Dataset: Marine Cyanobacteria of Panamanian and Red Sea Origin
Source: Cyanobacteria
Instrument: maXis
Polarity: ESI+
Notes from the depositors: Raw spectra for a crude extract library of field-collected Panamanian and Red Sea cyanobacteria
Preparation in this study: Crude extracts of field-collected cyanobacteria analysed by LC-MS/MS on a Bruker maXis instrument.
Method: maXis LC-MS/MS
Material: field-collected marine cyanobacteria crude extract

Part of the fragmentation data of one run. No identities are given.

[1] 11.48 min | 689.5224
ion at 184.0768, 3
ion at 309.0927, 3
ion at 359.1884, 2
ion at 409.1721, 4
ion at 685.3917, 3
ion at 685.5668, 3
ion at 686.5659, 3
ion at 687.4677, 17
ion at 687.6016, 6
ion at 689.5165, 100

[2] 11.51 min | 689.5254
ion at 248.1249, 4
ion at 285.2800, 5
ion at 375.0755, 5
ion at 520.3152, 5
ion at 685.6387, 4
ion at 686.4515, 8
ion at 687.2808, 4
ion at 687.4758, 16
ion at 687.5685, 6
ion at 689.5153, 100

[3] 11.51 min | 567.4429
ion at 174.1270, 18
ion at 175.1136, 21
ion at 202.1223, 45
ion at 220.1338, 35
ion at 221.1328, 17
ion at 248.1286, 73
ion at 266.1373, 100
ion at 267.1432, 24
ion at 378.2633, 39
ion at 400.2461, 17

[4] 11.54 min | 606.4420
ion at 190.1223, 12
ion at 217.1251, 15
ion at 235.1331, 13
ion at 258.1491, 12
ion at 276.1589, 20
ion at 322.1634, 19
ion at 434.2911, 20
ion at 603.4196, 22
ion at 604.4665, 13
ion at 606.4342, 100

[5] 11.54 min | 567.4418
ion at 202.1241, 17
ion at 203.1228, 19
ion at 220.1317, 37
ion at 248.1297, 100
ion at 249.1358, 22
ion at 266.1407, 84
ion at 281.1383, 19
ion at 302.0511, 16
ion at 313.2677, 16
ion at 565.3656, 19

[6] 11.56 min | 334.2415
ion at 137.1425, 25
ion at 177.1630, 27
ion at 240.2329, 28
ion at 240.2734, 36
ion at 268.2619, 37
ion at 300.1788, 27
ion at 303.3015, 56
ion at 306.0581, 25
ion at 321.3128, 100
ion at 332.3318, 51

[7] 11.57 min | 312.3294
ion at 91.0583, 6
ion at 116.1051, 5
ion at 145.0974, 5
ion at 310.1393, 10
ion at 312.3251, 100

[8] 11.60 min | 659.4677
ion at 223.1464, 8
ion at 269.1513, 12
ion at 334.1257, 8
ion at 335.1286, 8
ion at 353.2008, 10
ion at 487.3140, 10
ion at 516.4774, 9
ion at 657.5089, 12
ion at 657.5603, 17
ion at 659.4594, 100

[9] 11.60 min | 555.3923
ion at 105.0710, 14
ion at 535.4595, 10
ion at 538.4972, 7
ion at 552.3561, 7
ion at 552.4246, 8
ion at 553.2899, 9
ion at 553.3676, 13
ion at 553.4099, 8
ion at 553.5209, 9
ion at 555.3864, 100

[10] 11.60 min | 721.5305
ion at 184.0764, 8
ion at 413.2654, 7
ion at 422.2782, 7
ion at 705.6458, 6
ion at 718.3873, 6
ion at 718.5597, 8
ion at 719.4074, 6
ion at 719.4792, 10
ion at 719.5812, 9
ion at 721.5207, 100

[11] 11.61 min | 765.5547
ion at 184.0719, 13
ion at 259.0921, 18
ion at 277.1063, 12
ion at 305.1038, 18
ion at 323.1105, 14
ion at 761.5795, 20
ion at 762.5812, 28
ion at 763.4620, 27
ion at 763.5644, 16
ion at 765.5467, 100

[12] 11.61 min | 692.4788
ion at 200.0872, 13
ion at 211.0642, 11
ion at 228.0872, 9
ion at 238.1442, 11
ion at 580.3458, 9
ion at 632.4481, 19
ion at 689.5116, 14
ion at 690.5049, 13
ion at 690.9679, 10
ion at 692.4697, 100

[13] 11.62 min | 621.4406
ion at 184.0718, 8
ion at 215.1493, 7
ion at 365.1899, 7
ion at 419.2739, 7
ion at 618.4105, 12
ion at 618.5045, 7
ion at 619.4074, 22
ion at 619.4564, 14
ion at 619.4964, 13
ion at 621.4338, 100

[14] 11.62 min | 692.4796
ion at 228.0873, 16
ion at 284.1501, 16
ion at 386.2261, 15
ion at 498.3313, 14
ion at 520.3190, 14
ion at 580.3476, 11
ion at 632.4485, 11
ion at 689.3987, 14
ion at 690.4653, 22
ion at 692.4692, 100

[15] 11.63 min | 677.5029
ion at 166.0648, 6
ion at 184.0723, 10
ion at 235.0954, 6
ion at 279.0848, 9
ion at 397.1849, 6
ion at 505.2661, 9
ion at 674.4397, 7
ion at 674.5284, 6
ion at 675.4824, 11
ion at 677.4932, 100

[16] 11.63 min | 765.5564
ion at 184.0736, 16
ion at 265.1097, 13
ion at 266.1056, 9
ion at 277.1076, 10
ion at 283.1145, 10
ion at 285.1122, 9
ion at 761.5808, 19
ion at 762.5853, 18
ion at 763.4622, 26
ion at 765.5485, 100

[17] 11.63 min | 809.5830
ion at 184.0733, 23
ion at 264.1837, 7
ion at 278.0607, 7
ion at 293.2321, 7
ion at 563.4465, 7
ion at 790.6249, 7
ion at 806.6129, 9
ion at 807.5189, 12
ion at 808.0148, 7
ion at 809.5768, 100

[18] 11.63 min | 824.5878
ion at 184.0724, 100
ion at 186.0719, 7
ion at 806.5671, 16
ion at 807.5728, 12
ion at 808.5705, 7
ion at 820.6300, 9
ion at 821.5332, 17
ion at 821.5940, 10
ion at 822.5449, 14
ion at 824.5803, 23

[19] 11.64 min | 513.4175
ion at 105.0679, 3
ion at 338.3524, 2
ion at 453.4008, 2
ion at 481.3969, 2
ion at 496.4323, 2
ion at 510.2615, 2
ion at 510.5060, 3
ion at 511.3601, 22
ion at 511.4390, 3
ion at 513.4131, 100

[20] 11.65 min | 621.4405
ion at 123.1235, 9
ion at 124.0078, 10
ion at 412.8539, 10
ion at 618.4042, 18
ion at 618.4451, 14
ion at 618.5502, 9
ion at 619.4031, 18
ion at 619.4604, 24
ion at 619.9008, 24
ion at 621.4337, 100

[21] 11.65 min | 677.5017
ion at 184.0726, 18
ion at 279.0872, 10
ion at 297.0925, 7
ion at 565.2867, 5
ion at 617.4002, 11
ion at 618.4000, 7
ion at 673.6013, 6
ion at 675.4769, 9
ion at 675.5449, 9
ion at 677.4955, 100

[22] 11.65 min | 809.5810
ion at 184.0694, 6
ion at 563.4681, 4
ion at 794.5429, 5
ion at 805.4218, 5
ion at 806.5017, 5
ion at 806.5424, 6
ion at 807.5150, 8
ion at 807.5709, 5
ion at 807.6618, 6
ion at 809.5753, 100

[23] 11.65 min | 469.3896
ion at 187.1217, 8
ion at 195.0638, 8
ion at 196.1681, 7
ion at 448.7588, 7
ion at 451.3681, 7
ion at 467.3352, 10
ion at 467.4467, 9
ion at 467.4986, 6
ion at 467.8015, 14
ion at 469.3837, 100

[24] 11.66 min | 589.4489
ion at 135.0487, 9
ion at 157.0987, 8
ion at 190.0879, 9
ion at 207.1047, 9
ion at 237.1583, 8
ion at 265.2171, 9
ion at 540.4088, 9
ion at 586.4862, 10
ion at 587.4321, 23
ion at 589.4434, 100

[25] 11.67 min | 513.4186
ion at 105.0703, 2
ion at 385.7077, 1
ion at 413.2658, 1
ion at 446.8021, 1
ion at 497.4055, 1
ion at 510.4106, 2
ion at 511.2802, 1
ion at 511.3591, 17
ion at 511.4998, 1
ion at 513.4136, 100

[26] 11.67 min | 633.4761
ion at 118.0490, 6
ion at 223.1404, 11
ion at 264.2688, 18
ion at 381.2694, 8
ion at 423.2885, 7
ion at 577.4560, 8
ion at 630.5310, 7
ion at 630.6135, 7
ion at 631.4521, 7
ion at 633.4705, 100

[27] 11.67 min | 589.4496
ion at 165.0694, 7
ion at 184.0614, 6
ion at 194.0874, 7
ion at 250.2447, 9
ion at 358.1922, 6
ion at 476.0710, 7
ion at 567.8458, 7
ion at 571.4247, 6
ion at 587.4297, 15
ion at 589.4449, 100

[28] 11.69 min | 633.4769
ion at 223.1398, 7
ion at 251.1409, 5
ion at 264.2684, 6
ion at 577.4529, 15
ion at 630.5336, 4
ion at 630.6132, 4
ion at 631.4542, 5
ion at 631.5464, 7
ion at 631.6194, 5
ion at 633.4689, 100

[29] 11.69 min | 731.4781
ion at 184.0750, 5
ion at 335.1844, 18
ion at 336.1869, 6
ion at 419.2821, 6
ion at 420.2842, 4
ion at 475.2294, 11
ion at 476.2367, 6
ion at 729.3818, 4
ion at 729.5732, 5
ion at 731.4713, 100

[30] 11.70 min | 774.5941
ion at 104.1069, 11
ion at 132.1023, 11
ion at 184.0750, 13
ion at 472.3811, 10
ion at 518.2867, 9
ion at 756.5553, 10
ion at 771.7100, 9
ion at 772.4999, 12
ion at 772.5398, 15
ion at 774.5877, 100

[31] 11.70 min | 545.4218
ion at 65.8836, 9
ion at 105.0689, 13
ion at 120.0796, 9
ion at 374.2099, 9
ion at 386.3485, 10
ion at 419.2642, 11
ion at 454.3247, 9
ion at 543.3823, 12
ion at 543.7059, 9
ion at 545.4167, 100

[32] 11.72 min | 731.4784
ion at 184.0753, 25
ion at 185.0788, 7
ion at 253.0660, 11
ion at 335.1805, 20
ion at 336.1902, 7
ion at 475.2303, 13
ion at 476.2339, 8
ion at 572.5239, 7
ion at 633.4813, 8
ion at 731.4702, 100

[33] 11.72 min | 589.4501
ion at 157.0986, 3
ion at 250.2530, 4
ion at 479.3481, 3
ion at 481.2761, 4
ion at 569.3345, 3
ion at 586.4008, 4
ion at 586.5342, 4
ion at 587.3915, 7
ion at 587.4268, 4
ion at 589.4429, 100

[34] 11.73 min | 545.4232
ion at 111.0420, 8
ion at 153.1036, 8
ion at 293.1356, 11
ion at 306.0899, 8
ion at 419.2778, 8
ion at 529.4000, 13
ion at 542.4644, 16
ion at 543.3860, 28
ion at 543.4610, 9
ion at 545.4161, 100

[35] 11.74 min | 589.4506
ion at 156.0729, 4
ion at 193.0492, 4
ion at 194.0540, 4
ion at 213.0714, 4
ion at 367.1438, 4
ion at 479.2571, 5
ion at 572.4404, 4
ion at 587.4229, 4
ion at 587.5116, 4
ion at 589.4437, 100

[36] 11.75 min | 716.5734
ion at 133.0846, 18
ion at 262.2553, 27
ion at 425.3626, 16
ion at 696.5289, 15
ion at 697.5076, 14
ion at 712.4839, 15
ion at 713.4684, 18
ion at 713.5693, 18
ion at 714.4594, 25
ion at 716.5670, 100

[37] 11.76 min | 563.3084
ion at 435.2527, 10
ion at 436.2602, 4
ion at 447.2204, 9
ion at 461.2343, 5
ion at 462.2368, 3
ion at 507.2775, 5
ion at 534.2600, 3
ion at 535.2994, 12
ion at 536.3012, 6
ion at 563.3032, 100

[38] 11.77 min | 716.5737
ion at 146.1165, 23
ion at 184.0698, 17
ion at 262.2538, 42
ion at 349.2010, 17
ion at 516.4791, 19
ion at 573.4060, 19
ion at 699.5531, 18
ion at 713.6101, 19
ion at 714.4695, 27
ion at 716.5664, 100

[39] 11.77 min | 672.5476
ion at 165.0894, 29
ion at 184.0708, 79
ion at 215.0911, 23
ion at 237.1094, 22
ion at 247.2053, 23
ion at 279.0826, 24
ion at 361.2437, 28
ion at 529.3748, 52
ion at 670.6066, 86
ion at 672.5409, 100

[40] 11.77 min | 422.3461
ion at 163.1103, 67
ion at 198.0913, 62
ion at 199.1028, 66
ion at 258.1033, 72
ion at 310.2070, 65
ion at 403.3828, 82
ion at 404.3857, 78
ion at 420.3148, 81
ion at 420.3546, 68
ion at 420.4045, 100

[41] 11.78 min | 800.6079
ion at 104.1065, 10
ion at 184.0738, 78
ion at 185.0795, 10
ion at 211.2091, 8
ion at 780.5588, 9
ion at 781.5560, 10
ion at 797.5079, 10
ion at 797.6276, 9
ion at 798.5519, 20
ion at 800.6032, 100

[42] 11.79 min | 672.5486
ion at 161.0998, 28
ion at 184.0715, 100
ion at 382.2327, 27
ion at 529.3723, 49
ion at 529.4363, 28
ion at 655.5109, 42
ion at 669.5701, 27
ion at 670.5318, 28
ion at 670.6147, 94
ion at 672.5417, 98

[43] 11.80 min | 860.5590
ion at 184.0721, 15
ion at 257.1234, 10
ion at 326.1870, 11
ion at 360.1805, 16
ion at 400.1785, 15
ion at 740.5076, 12
ion at 798.5085, 11
ion at 800.5283, 22
ion at 858.5350, 34
ion at 860.5465, 100

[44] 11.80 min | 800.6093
ion at 184.0729, 49
ion at 185.0771, 11
ion at 281.1036, 9
ion at 381.3365, 10
ion at 689.4212, 7
ion at 780.5549, 17
ion at 781.5674, 8
ion at 798.5034, 11
ion at 798.5712, 21
ion at 800.6047, 100

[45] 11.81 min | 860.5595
ion at 184.0714, 27
ion at 285.1088, 10
ion at 321.1262, 9
ion at 360.1814, 13
ion at 361.1834, 9
ion at 378.1929, 11
ion at 800.5328, 20
ion at 801.5356, 9
ion at 858.5338, 27
ion at 860.5500, 100

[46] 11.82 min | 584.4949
ion at 167.0723, 39
ion at 177.0900, 41
ion at 177.1171, 41
ion at 213.0759, 58
ion at 269.1396, 39
ion at 441.3217, 100
ion at 442.3179, 42
ion at 582.4894, 41
ion at 584.4902, 52
ion at 584.5021, 55

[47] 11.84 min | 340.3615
ion at 139.1118, 4
ion at 284.2935, 100
ion at 285.2979, 16
ion at 338.3409, 24

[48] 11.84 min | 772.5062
ion at 184.0737, 23
ion at 249.1138, 21
ion at 277.1075, 34
ion at 295.1213, 41
ion at 334.1656, 68
ion at 335.1667, 21
ion at 602.3680, 27
ion at 714.4920, 28
ion at 715.4980, 24
ion at 772.4979, 100

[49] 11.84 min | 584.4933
ion at 156.0770, 67
ion at 213.0771, 96
ion at 267.1140, 50
ion at 353.2296, 53
ion at 441.3196, 100
ion at 567.4648, 55
ion at 581.4073, 73
ion at 581.5499, 51
ion at 582.5540, 68
ion at 584.4921, 95

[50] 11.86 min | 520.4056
ion at 149.0979, 9
ion at 190.1221, 8
ion at 191.1050, 11
ion at 250.1441, 26
ion at 251.1457, 7
ion at 296.1488, 15
ion at 408.2785, 13
ion at 409.2741, 7
ion at 518.3746, 8
ion at 520.3995, 100

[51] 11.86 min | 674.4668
ion at 184.0748, 19
ion at 294.1327, 19
ion at 335.2184, 24
ion at 391.2843, 35
ion at 421.2572, 30
ion at 529.3768, 22
ion at 671.5516, 15
ion at 671.6172, 27
ion at 672.5441, 52
ion at 674.4591, 100

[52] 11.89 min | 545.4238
ion at 105.0723, 4
ion at 142.0582, 3
ion at 148.1127, 2
ion at 171.0620, 2
ion at 293.1354, 5
ion at 334.1762, 2
ion at 419.2831, 4
ion at 543.3807, 4
ion at 543.4635, 4
ion at 545.4166, 100

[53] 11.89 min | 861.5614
ion at 415.1761, 100
ion at 416.1775, 23
ion at 471.2379, 64
ion at 472.2399, 28
ion at 527.2996, 71
ion at 528.3038, 28
ion at 637.3041, 38
ion at 693.3635, 57
ion at 749.4257, 58
ion at 750.4280, 31

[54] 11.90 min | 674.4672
ion at 121.0659, 26
ion at 165.0950, 27
ion at 279.1531, 21
ion at 391.2812, 23
ion at 421.2598, 24
ion at 529.3748, 27
ion at 670.6075, 33
ion at 671.6157, 41
ion at 672.5449, 58
ion at 674.4588, 100

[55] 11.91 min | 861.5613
ion at 415.1746, 82
ion at 416.1780, 27
ion at 471.2382, 77
ion at 472.2401, 29
ion at 527.3013, 100
ion at 528.3041, 36
ion at 637.2980, 34
ion at 693.3654, 72
ion at 694.3675, 30
ion at 749.4243, 49

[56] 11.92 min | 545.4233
ion at 142.0589, 4
ion at 171.0570, 3
ion at 180.0911, 2
ion at 300.2894, 2
ion at 333.1697, 2
ion at 347.1870, 4
ion at 419.2750, 6
ion at 542.8430, 2
ion at 543.3929, 3
ion at 545.4166, 100

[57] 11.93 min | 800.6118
ion at 104.1060, 30
ion at 132.0995, 13
ion at 163.1112, 14
ion at 184.0751, 41
ion at 415.1795, 13
ion at 471.2401, 20
ion at 527.3000, 20
ion at 780.5438, 10
ion at 798.5029, 10
ion at 800.6022, 100

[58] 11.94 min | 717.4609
ion at 327.1679, 32
ion at 589.3388, 39
ion at 607.3409, 37
ion at 608.3391, 33
ion at 713.5823, 38
ion at 714.4652, 32
ion at 714.5103, 38
ion at 714.5570, 56
ion at 715.5106, 44
ion at 717.4543, 100

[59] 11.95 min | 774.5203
ion at 270.1502, 9
ion at 277.1083, 12
ion at 288.1589, 17
ion at 316.1529, 10
ion at 334.1661, 20
ion at 335.1659, 9
ion at 714.4919, 31
ion at 715.4912, 11
ion at 772.4911, 15
ion at 774.5121, 100

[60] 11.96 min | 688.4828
ion at 187.0757, 20
ion at 205.0855, 30
ion at 223.0978, 18
ion at 233.0812, 59
ion at 251.0921, 100
ion at 269.1026, 89
ion at 571.3947, 21
ion at 631.4158, 33
ion at 686.4572, 20
ion at 688.4750, 72

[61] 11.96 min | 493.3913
ion at 133.1045, 4
ion at 199.0729, 4
ion at 225.1163, 4
ion at 227.1295, 9
ion at 353.2660, 6
ion at 457.4074, 5
ion at 459.8221, 4
ion at 490.4234, 6
ion at 491.3794, 7
ion at 493.3865, 100

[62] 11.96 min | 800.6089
ion at 104.1087, 19
ion at 132.1000, 15
ion at 184.0719, 62
ion at 472.3624, 10
ion at 633.3564, 11
ion at 643.5019, 13
ion at 780.5572, 11
ion at 797.5827, 21
ion at 798.5798, 13
ion at 800.6022, 100

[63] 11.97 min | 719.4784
ion at 109.1078, 10
ion at 141.0551, 13
ion at 344.1940, 9
ion at 423.3064, 9
ion at 477.2082, 12
ion at 495.2253, 15
ion at 496.2243, 9
ion at 607.3405, 30
ion at 715.5214, 15
ion at 719.4694, 100

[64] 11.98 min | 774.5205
ion at 184.0732, 6
ion at 270.1494, 7
ion at 277.1053, 6
ion at 288.1618, 7
ion at 334.1653, 9
ion at 654.4674, 6
ion at 714.4887, 13
ion at 715.4927, 10
ion at 772.4970, 9
ion at 774.5118, 100

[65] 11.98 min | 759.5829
ion at 184.0741, 16
ion at 233.0750, 6
ion at 535.3214, 6
ion at 536.3268, 5
ion at 640.4028, 5
ion at 647.4529, 19
ion at 648.4525, 13
ion at 757.3673, 5
ion at 757.6435, 4
ion at 759.5731, 100

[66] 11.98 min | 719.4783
ion at 130.1299, 9
ion at 249.0828, 14
ion at 400.3343, 12
ion at 496.2320, 11
ion at 607.3322, 15
ion at 645.4012, 10
ion at 716.4938, 11
ion at 717.4927, 9
ion at 717.5610, 18
ion at 719.4710, 100

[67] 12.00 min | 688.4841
ion at 205.0863, 25
ion at 233.0818, 28
ion at 251.0925, 91
ion at 269.1022, 45
ion at 308.1495, 25
ion at 516.3260, 21
ion at 628.4529, 19
ion at 631.4158, 16
ion at 686.4615, 19
ion at 688.4757, 100

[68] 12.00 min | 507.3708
ion at 193.1196, 7
ion at 249.1401, 8
ion at 311.2940, 9
ion at 488.2819, 9
ion at 504.3991, 9
ion at 504.4299, 11
ion at 505.1430, 7
ion at 505.3560, 26
ion at 505.4688, 6
ion at 507.3669, 100

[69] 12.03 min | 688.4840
ion at 205.0849, 9
ion at 233.0807, 9
ion at 251.0914, 33
ion at 269.1017, 8
ion at 308.1478, 10
ion at 516.3282, 10
ion at 628.4563, 18
ion at 631.4188, 6
ion at 686.4547, 16
ion at 688.4755, 100

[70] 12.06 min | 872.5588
ion at 326.1717, 7
ion at 344.1858, 10
ion at 372.1803, 18
ion at 390.1911, 8
ion at 700.4033, 9
ion at 812.5277, 10
ion at 813.5543, 9
ion at 868.5663, 7
ion at 869.6683, 6
ion at 872.5490, 100

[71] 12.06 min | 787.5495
ion at 184.0722, 100
ion at 300.1609, 32
ion at 310.1455, 25
ion at 318.1683, 48
ion at 346.1654, 47
ion at 593.4083, 26
ion at 705.5269, 39
ion at 726.4804, 24
ion at 727.5185, 35
ion at 785.5366, 32

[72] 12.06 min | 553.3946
ion at 139.9503, 7
ion at 274.1688, 7
ion at 397.3153, 7
ion at 533.4108, 6
ion at 550.6256, 13
ion at 551.3599, 21
ion at 551.4417, 12
ion at 551.5272, 16
ion at 551.6304, 24
ion at 553.3905, 100

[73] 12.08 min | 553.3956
ion at 299.1877, 10
ion at 312.3041, 10
ion at 455.3168, 10
ion at 550.4587, 9
ion at 550.6318, 17
ion at 551.3414, 12
ion at 551.3724, 9
ion at 551.5340, 9
ion at 551.6257, 26
ion at 553.3901, 100

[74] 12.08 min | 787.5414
ion at 184.0728, 68
ion at 272.1602, 48
ion at 282.1506, 68
ion at 318.1707, 79
ion at 328.1577, 45
ion at 346.1671, 100
ion at 347.1679, 70
ion at 364.1772, 48
ion at 726.4943, 82
ion at 728.5146, 56

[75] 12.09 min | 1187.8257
ion at 225.0766, 5
ion at 545.3796, 4
ion at 600.4268, 7
ion at 602.4346, 15
ion at 603.4391, 6
ion at 605.4038, 100
ion at 606.4055, 46
ion at 607.4116, 22
ion at 608.4081, 5

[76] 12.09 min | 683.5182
ion at 262.1430, 51
ion at 280.1443, 52
ion at 306.1347, 60
ion at 308.1488, 100
ion at 494.3497, 51
ion at 516.3290, 51
ion at 519.3649, 92
ion at 576.3489, 53
ion at 628.4553, 79
ion at 681.6201, 57

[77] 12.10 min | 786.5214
ion at 184.0751, 12
ion at 282.1482, 10
ion at 318.1689, 14
ion at 328.1547, 12
ion at 346.1643, 22
ion at 347.1693, 11
ion at 614.3650, 12
ion at 726.4896, 18
ion at 727.5115, 12
ion at 786.5115, 100

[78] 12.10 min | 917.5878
ion at 521.2568, 18
ion at 552.2698, 21
ion at 565.2462, 17
ion at 579.2611, 38
ion at 580.2591, 12
ion at 581.2600, 10
ion at 607.2568, 15
ion at 639.2793, 39
ion at 640.2841, 17
ion at 917.5819, 100

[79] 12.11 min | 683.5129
ion at 217.1396, 49
ion at 218.1519, 37
ion at 251.0936, 57
ion at 262.1382, 59
ion at 306.1424, 41
ion at 494.3447, 58
ion at 514.3081, 47
ion at 519.3680, 100
ion at 626.4463, 48
ion at 628.4529, 46

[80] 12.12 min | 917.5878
ion at 503.2432, 18
ion at 565.2382, 26
ion at 579.2556, 39
ion at 580.2616, 23
ion at 606.2462, 21
ion at 607.2524, 27
ion at 639.2804, 35
ion at 640.2796, 13
ion at 885.5497, 19
ion at 917.5748, 100

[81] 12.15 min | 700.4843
ion at 261.1085, 6
ion at 274.1424, 8
ion at 302.1358, 8
ion at 320.1476, 27
ion at 321.1537, 6
ion at 416.2026, 8
ion at 528.3243, 10
ion at 588.3448, 8
ion at 640.4504, 10
ion at 700.4741, 100

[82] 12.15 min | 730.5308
ion at 184.0719, 83
ion at 189.0885, 100
ion at 233.0813, 68
ion at 251.0892, 71
ion at 265.1635, 62
ion at 279.0904, 75
ion at 449.2154, 61
ion at 561.3402, 97
ion at 621.3574, 70
ion at 728.7114, 60

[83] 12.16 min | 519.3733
ion at 227.2035, 57
ion at 295.1144, 73
ion at 407.2369, 38
ion at 431.4091, 35
ion at 459.4160, 34
ion at 516.4006, 80
ion at 516.4520, 37
ion at 517.3677, 100
ion at 517.4955, 65
ion at 517.5443, 48

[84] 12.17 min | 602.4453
ion at 179.0670, 10
ion at 207.0651, 11
ion at 225.0779, 16
ion at 378.1873, 9
ion at 433.2588, 7
ion at 490.3135, 21
ion at 491.3159, 7
ion at 493.2775, 11
ion at 600.4249, 21
ion at 602.4384, 100

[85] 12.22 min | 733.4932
ion at 431.1851, 8
ion at 449.2218, 12
ion at 561.3363, 24
ion at 562.3384, 10
ion at 622.3514, 9
ion at 673.4620, 15
ion at 674.4735, 8
ion at 731.5292, 72
ion at 731.6481, 7
ion at 733.4872, 100

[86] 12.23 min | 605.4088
ion at 225.0754, 11
ion at 334.2364, 10
ion at 517.3709, 9
ion at 545.3671, 9
ion at 565.4276, 8
ion at 587.4448, 10
ion at 602.4457, 13
ion at 603.4573, 100
ion at 603.5766, 14
ion at 605.4086, 52

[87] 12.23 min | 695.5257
ion at 256.1349, 39
ion at 274.1425, 48
ion at 302.1418, 46
ion at 320.1494, 100
ion at 416.2059, 24
ion at 506.3497, 35
ion at 528.3297, 62
ion at 588.3526, 38
ion at 640.4550, 58
ion at 692.5171, 30

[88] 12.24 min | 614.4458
ion at 122.1021, 11
ion at 276.2679, 7
ion at 390.1849, 9
ion at 391.1954, 9
ion at 474.4236, 7
ion at 502.3122, 25
ion at 503.3141, 12
ion at 598.4504, 8
ion at 611.5391, 9
ion at 614.4384, 100

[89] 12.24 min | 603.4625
ion at 179.1478, 7
ion at 197.0802, 9
ion at 488.2954, 8
ion at 490.3206, 9
ion at 519.3665, 7
ion at 545.3764, 7
ion at 584.4231, 8
ion at 600.4182, 15
ion at 601.4273, 38
ion at 603.4605, 100

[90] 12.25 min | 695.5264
ion at 228.1403, 44
ion at 256.1331, 51
ion at 274.1461, 65
ion at 302.1399, 37
ion at 320.1488, 100
ion at 506.3405, 50
ion at 528.3268, 51
ion at 588.3458, 56
ion at 640.4523, 93
ion at 692.5117, 48

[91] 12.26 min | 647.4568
ion at 252.2691, 7
ion at 264.2688, 62
ion at 265.2715, 7
ion at 282.2794, 9
ion at 423.1979, 11
ion at 535.3245, 27
ion at 536.3259, 9
ion at 630.6192, 22
ion at 631.6192, 9
ion at 647.4498, 100

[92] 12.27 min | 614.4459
ion at 316.1139, 3
ion at 372.1790, 2
ion at 390.1892, 8
ion at 391.1928, 4
ion at 429.2477, 2
ion at 446.2465, 2
ion at 502.3135, 18
ion at 503.3145, 7
ion at 599.4504, 2
ion at 614.4388, 100

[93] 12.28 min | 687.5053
ion at 159.1192, 6
ion at 221.0823, 5
ion at 520.3635, 7
ion at 641.5457, 6
ion at 684.5071, 9
ion at 684.5717, 7
ion at 684.6497, 6
ion at 685.4687, 7
ion at 685.5975, 11
ion at 687.4986, 100

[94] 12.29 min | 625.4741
ion at 163.0741, 30
ion at 181.0495, 26
ion at 207.0639, 28
ion at 235.0631, 17
ion at 253.0713, 100
ion at 254.0732, 19
ion at 264.2692, 32
ion at 271.0812, 26
ion at 604.6031, 23
ion at 605.6045, 18

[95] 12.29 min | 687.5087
ion at 249.1090, 10
ion at 309.1388, 8
ion at 577.3496, 6
ion at 670.6782, 8
ion at 683.5559, 8
ion at 684.5146, 7
ion at 684.5593, 11
ion at 685.3674, 14
ion at 685.4247, 9
ion at 687.4995, 100

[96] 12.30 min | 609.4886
ion at 202.1234, 21
ion at 204.1389, 37
ion at 276.1232, 52
ion at 294.1339, 31
ion at 350.1966, 100
ion at 351.1983, 22
ion at 390.1901, 31
ion at 502.3154, 93
ion at 606.4172, 18
ion at 607.4381, 25

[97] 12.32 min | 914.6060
ion at 503.2392, 37
ion at 521.2510, 47
ion at 552.2751, 54
ion at 565.2480, 44
ion at 579.2618, 100
ion at 580.2717, 63
ion at 607.2574, 82
ion at 639.2851, 77
ion at 885.5540, 47
ion at 914.5999, 74

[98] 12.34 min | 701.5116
ion at 302.1364, 11
ion at 320.1485, 16
ion at 347.1920, 9
ion at 432.2334, 9
ion at 459.3195, 40
ion at 460.3234, 14
ion at 589.3751, 22
ion at 699.4836, 9
ion at 699.5618, 10
ion at 701.5049, 100

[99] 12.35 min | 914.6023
ion at 481.2531, 20
ion at 503.2474, 27
ion at 552.2731, 20
ion at 565.2437, 57
ion at 579.2592, 100
ion at 580.2672, 39
ion at 607.2496, 43
ion at 639.2817, 46
ion at 885.5477, 26
ion at 914.5989, 69

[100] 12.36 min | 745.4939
ion at 104.1037, 5
ion at 184.0740, 4
ion at 349.1989, 27
ion at 350.2011, 4
ion at 419.2742, 6
ion at 420.2809, 4
ion at 489.2446, 18
ion at 490.2483, 9
ion at 742.7224, 4
ion at 745.4846, 100

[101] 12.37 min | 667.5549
ion at 283.2599, 8
ion at 389.1910, 7
ion at 440.2214, 7
ion at 460.7346, 6
ion at 508.3578, 9
ion at 664.4820, 22
ion at 664.6370, 7
ion at 665.4824, 19
ion at 665.5712, 10
ion at 667.5491, 100

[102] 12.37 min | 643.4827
ion at 253.0742, 34
ion at 262.2530, 60
ion at 264.2679, 100
ion at 423.1991, 49
ion at 535.3195, 85
ion at 628.6029, 54
ion at 629.6063, 50
ion at 630.6144, 62
ion at 641.3336, 43
ion at 641.5253, 44

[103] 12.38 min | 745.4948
ion at 349.1995, 30
ion at 350.2016, 6
ion at 419.2775, 5
ion at 420.2753, 2
ion at 437.2858, 2
ion at 489.2472, 19
ion at 490.2472, 5
ion at 659.4482, 2
ion at 713.4545, 2
ion at 745.4858, 100

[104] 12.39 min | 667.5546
ion at 311.2955, 3
ion at 374.2405, 4
ion at 380.2005, 5
ion at 409.8891, 4
ion at 494.3510, 4
ion at 653.4336, 3
ion at 664.4724, 6
ion at 665.4805, 11
ion at 665.5383, 12
ion at 667.5467, 100

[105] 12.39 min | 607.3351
ion at 256.2693, 26
ion at 264.2758, 25
ion at 265.2766, 24
ion at 477.2290, 100
ion at 478.2293, 42
ion at 550.2792, 24
ion at 578.2870, 43
ion at 579.2854, 33
ion at 604.4285, 32
ion at 605.4267, 26

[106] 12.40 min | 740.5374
ion at 141.0511, 14
ion at 277.1783, 33
ion at 349.1991, 100
ion at 397.2928, 29
ion at 419.2738, 22
ion at 435.2391, 20
ion at 436.2464, 15
ion at 489.2423, 81
ion at 691.4684, 14
ion at 713.4587, 17

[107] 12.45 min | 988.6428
ion at 393.1552, 12
ion at 432.2003, 11
ion at 449.2163, 12
ion at 508.2837, 13
ion at 928.6075, 14
ion at 929.6168, 10
ion at 984.6801, 15
ion at 985.6395, 19
ion at 986.6155, 36
ion at 988.6326, 100

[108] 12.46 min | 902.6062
ion at 349.1297, 35
ion at 367.1382, 15
ion at 405.1781, 14
ion at 406.1836, 20
ion at 730.4395, 14
ion at 842.5818, 13
ion at 845.5463, 14
ion at 899.6001, 41
ion at 900.5829, 26
ion at 902.5956, 100

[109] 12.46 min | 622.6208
ion at 236.2359, 23
ion at 252.2710, 12
ion at 264.2684, 100
ion at 265.2731, 16
ion at 282.2769, 25
ion at 283.2797, 14
ion at 586.5867, 14
ion at 604.6026, 74
ion at 605.6019, 61
ion at 619.4531, 13

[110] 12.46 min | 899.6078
ion at 349.1267, 23
ion at 406.1874, 21
ion at 407.1807, 14
ion at 731.4448, 14
ion at 757.5791, 14
ion at 785.5143, 17
ion at 789.4687, 17
ion at 839.5774, 17
ion at 842.5762, 34
ion at 899.5959, 100

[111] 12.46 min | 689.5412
ion at 214.1511, 79
ion at 530.3564, 56
ion at 671.5062, 63
ion at 686.3650, 60
ion at 686.4406, 65
ion at 686.4999, 59
ion at 686.6500, 60
ion at 687.4646, 67
ion at 687.5270, 100
ion at 687.6373, 62

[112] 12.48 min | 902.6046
ion at 303.1210, 19
ion at 331.1159, 16
ion at 349.1263, 38
ion at 367.1376, 19
ion at 406.1841, 17
ion at 842.5739, 28
ion at 846.5375, 16
ion at 899.5944, 19
ion at 900.5848, 38
ion at 902.5947, 100

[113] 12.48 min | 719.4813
ion at 267.0838, 97
ion at 335.2127, 100
ion at 607.3405, 75
ion at 609.3601, 62
ion at 662.4548, 54
ion at 663.3990, 47
ion at 663.4778, 64
ion at 716.7029, 51
ion at 717.5546, 68
ion at 717.6064, 56

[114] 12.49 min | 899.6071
ion at 314.1725, 52
ion at 349.1274, 46
ion at 360.1779, 37
ion at 378.1841, 39
ion at 406.1881, 35
ion at 842.5616, 49
ion at 843.5724, 35
ion at 897.5424, 33
ion at 897.6167, 31
ion at 899.5982, 100

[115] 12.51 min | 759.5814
ion at 146.1174, 11
ion at 184.0733, 14
ion at 535.3287, 10
ion at 592.4003, 15
ion at 647.4410, 24
ion at 756.5262, 11
ion at 756.6666, 10
ion at 757.5394, 17
ion at 757.6340, 19
ion at 759.5709, 100

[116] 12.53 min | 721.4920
ion at 221.0808, 46
ion at 249.0768, 19
ion at 267.0850, 48
ion at 285.0990, 14
ion at 549.3336, 18
ion at 607.3421, 23
ion at 608.3449, 14
ion at 661.4645, 15
ion at 719.4697, 61
ion at 721.4863, 100

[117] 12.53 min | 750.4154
ion at 693.3453, 6
ion at 709.3778, 100
ion at 710.3798, 46
ion at 711.3792, 52
ion at 712.3848, 25
ion at 713.3797, 4
ion at 747.4910, 5
ion at 747.5254, 9
ion at 748.5616, 6
ion at 748.6159, 5

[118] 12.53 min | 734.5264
ion at 146.1173, 62
ion at 348.1792, 59
ion at 492.3251, 68
ion at 622.3831, 98
ion at 730.5060, 56
ion at 731.4807, 75
ion at 731.5596, 58
ion at 732.5007, 100
ion at 732.5754, 61
ion at 732.6868, 56
